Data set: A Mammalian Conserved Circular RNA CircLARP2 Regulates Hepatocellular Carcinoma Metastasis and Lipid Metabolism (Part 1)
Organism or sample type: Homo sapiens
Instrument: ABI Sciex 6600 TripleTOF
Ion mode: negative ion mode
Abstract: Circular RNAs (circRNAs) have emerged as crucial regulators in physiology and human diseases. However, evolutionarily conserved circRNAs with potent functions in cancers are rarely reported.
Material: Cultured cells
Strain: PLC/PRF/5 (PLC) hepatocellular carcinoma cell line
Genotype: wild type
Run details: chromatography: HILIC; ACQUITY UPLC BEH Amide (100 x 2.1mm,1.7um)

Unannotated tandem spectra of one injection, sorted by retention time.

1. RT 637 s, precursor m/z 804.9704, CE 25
intense (>30%) at m/z 281.2494, 255.2336.
moderate (10-30%) at m/z 744.5569, 282.2526.
faint (<10%) at m/z 745.5610, 480.3102, 256.2374, 253.2185, 168.0425, 224.0692.

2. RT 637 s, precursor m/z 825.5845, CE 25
intense (>30%) at m/z 303.2336, 304.2368, 301.9535, 223.7726, 360.9480, 628.2942, 420.6951, 333.7727.

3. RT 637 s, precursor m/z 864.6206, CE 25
intense (>30%) at m/z 329.2504, 355.2659, 804.5933, 283.2661, 777.5463, 301.9023, 152.9955.
moderate (10-30%) at m/z 419.2592, 357.2823, 285.2593.

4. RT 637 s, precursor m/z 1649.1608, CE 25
intense (>30%) at m/z 889.5844.
moderate (10-30%) at m/z 283.2652, 241.0128.
faint (<10%) at m/z 307.2640, 1526.6316, 1363.1354, 530.8295, 1082.7903, 297.2723, 111.5349.

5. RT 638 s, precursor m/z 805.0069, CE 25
intense (>30%) at m/z 281.2495, 255.2336.
moderate (10-30%) at m/z 744.5588, 282.2529.
faint (<10%) at m/z 745.5612, 480.3105, 253.2174, 256.2379, 168.0425, 224.0696.

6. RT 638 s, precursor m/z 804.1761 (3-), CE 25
intense (>30%) at m/z 744.5576, 281.2494.
moderate (10-30%) at m/z 255.2337.
faint (<10%) at m/z 480.3105, 253.2182, 168.0431, 462.2998, 283.2652, 488.3148.

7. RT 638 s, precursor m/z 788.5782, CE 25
intense (>30%) at m/z 283.2651, 701.5154, 419.2579, 152.9954, 281.2494.
moderate (10-30%) at m/z 437.2689, 78.9582, 417.2422.
faint (<10%) at m/z 96.9690, 435.2516.

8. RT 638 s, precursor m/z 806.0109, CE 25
intense (>30%) at m/z 281.2494, 282.2529, 745.5619, 255.2338.
moderate (10-30%) at m/z 256.2369, 746.5657.
faint (<10%) at m/z 283.2560, 253.2186, 481.3156, 257.2404.

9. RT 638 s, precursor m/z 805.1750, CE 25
intense (>30%) at m/z 281.2495, 282.2529, 745.5615, 255.2336.
moderate (10-30%) at m/z 256.2370.
faint (<10%) at m/z 744.5570, 253.2180, 168.0424, 481.3143, 224.0695.

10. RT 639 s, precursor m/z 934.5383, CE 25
intense (>30%) at m/z 174.9560.
moderate (10-30%) at m/z 146.9607, 716.0819, 282.0207.
faint (<10%) at m/z 609.1811.

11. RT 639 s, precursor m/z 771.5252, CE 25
intense (>30%) at m/z 281.2495, 282.2528.
faint (<10%) at m/z 507.3304, 168.0427, 506.3267, 224.0696.

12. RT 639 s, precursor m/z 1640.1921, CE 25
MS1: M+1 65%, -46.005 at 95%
intense (>30%) at m/z 281.2493, 303.2340, 770.5743, 794.5718.
moderate (10-30%) at m/z 283.2642, 744.5583, 329.2520, 820.5900.
faint (<10%) at m/z 508.3416, 255.2337.
